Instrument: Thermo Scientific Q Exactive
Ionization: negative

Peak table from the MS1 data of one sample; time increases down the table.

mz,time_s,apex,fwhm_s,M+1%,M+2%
88.998,935,3.9e4,4,-,-
249.956,935,1.5e4,40,-,-
98.975,935,1.3e4,31,-,-
139.015,935,1.3e4,35,-,-
172.886,935,1.0e4,13,-,-
127.897,935,8.5e3,3,-,-
320.048,935,2.6e4,46,-,-
352.946,935,1.0e4,8,-,-
247.990,936,3.5e4,46,-,-
194.993,936,1.8e4,4,-,-
121.072,936,1.8e4,6,-,-
106.024,936,1.7e4,6,-,-
289.949,936,1.4e4,16,-,-
271.228,936,1.1e4,4,-,-
91.059,936,8.7e3,9,-,-
268.925,936,8.5e3,10,-,-
149.047,937,2.2e4,5,-,-
188.966,937,1.2e4,19,-,-
112.015,937,9.3e3,8,-,-
126.996,937,9.1e3,8,-,-
145.971,937,3.1e4,42,-,-
155.046,937,1.0e4,7,-,-
362.961,937,8.1e3,4,-,-
315.927,938,3.1e4,44,-,-
183.984,938,1.9e4,43,-,-
176.929,938,1.1e4,4,-,-
197.097,939,1.2e4,10,-,-
215.093,939,1.2e4,18,-,-
102.064,939,1.1e4,19,-,-
105.955,940,1.9e4,34,-,-
107.994,940,1.3e4,30,-,-
88.998,941,4.1e4,8,-,-
92.025,941,1.3e4,6,-,-
124.052,941,1.2e4,11,-,-
104.043,941,9.5e3,4,-,-
175.996,941,1.4e4,33,-,-
144.075,941,1.1e4,9,-,-
186.114,941,1.0e4,7,-,-
122.025,942,3.4e4,4,-,-
84.028,942,1.4e4,119,-,-
127.051,942,8.6e3,9,-,-
149.047,942,2.0e4,6,-,-
82.041,942,1.1e4,5,-,-
147.947,943,1.3e4,13,-,-
222.991,943,9.6e3,6,-,-
123.989,944,4.2e4,47,-,-
355.978,944,2.5e4,46,-,-
279.997,944,1.7e4,57,-,-
299.006,944,1.2e4,18,-,-
295.921,944,1.2e4,24,-,-
150.056,944,1.1e4,23,-,-
153.039,944,8.8e3,4,-,-
215.129,944,8.0e3,6,-,-
149.047,945,2.2e4,8,-,-
197.118,945,1.1e4,6,-,-
236.070,945,1.1e4,8,-,-
140.963,946,5.7e4,6,-,-
114.936,946,5.5e4,147,-,-
141.070,946,4.7e4,3,-,-
237.958,946,2.3e4,42,-,-
153.031,946,1.3e4,28,-,-
251.016,946,1.2e4,13,-,-
294.180,946,1.1e4,28,-,-
224.916,946,2.2e4,18,-,-
238.949,946,9.4e3,9,-,-
127.897,947,1.1e4,10,-,-
119.058,947,1.9e4,50,-,-
121.072,947,1.9e4,11,-,-
106.024,947,1.8e4,46,-,-
256.896,947,1.5e4,26,-,-
364.961,948,1.5e4,24,-,-
99.020,948,1.2e4,17,-,-
193.108,948,1.2e4,17,-,-
144.075,948,1.1e4,4,-,-
236.922,948,1.0e4,5,-,-
181.087,948,9.9e3,6,-,-
223.082,948,9.3e3,7,-,-
254.962,949,2.0e4,5,-,-
220.996,949,1.5e4,48,-,-
164.035,949,1.3e4,33,-,-
263.950,949,1.1e4,9,-,-
124.052,949,1.4e4,3,-,-
75.029,949,9.0e3,8,-,-
360.936,950,1.9e4,31,-,-
125.061,950,1.8e4,42,-,-
205.072,950,1.7e4,95,-,-
258.904,950,1.1e4,10,-,-
122.025,951,3.7e4,7,-,-
285.933,951,1.3e4,10,-,-
135.030,951,1.2e4,37,-,-
121.014,951,4.5e4,19,-,-
274.880,951,3.8e4,17,-,-
284.920,951,2.4e4,14,-,-
300.871,951,1.2e4,14,-,-
187.134,951,1.2e4,50,-,-
219.088,951,1.0e4,11,-,-
154.941,952,2.9e4,12,-,-
155.064,952,2.9e4,15,-,-
259.925,952,2.8e4,25,-,-
194.994,952,2.7e4,8,-,-
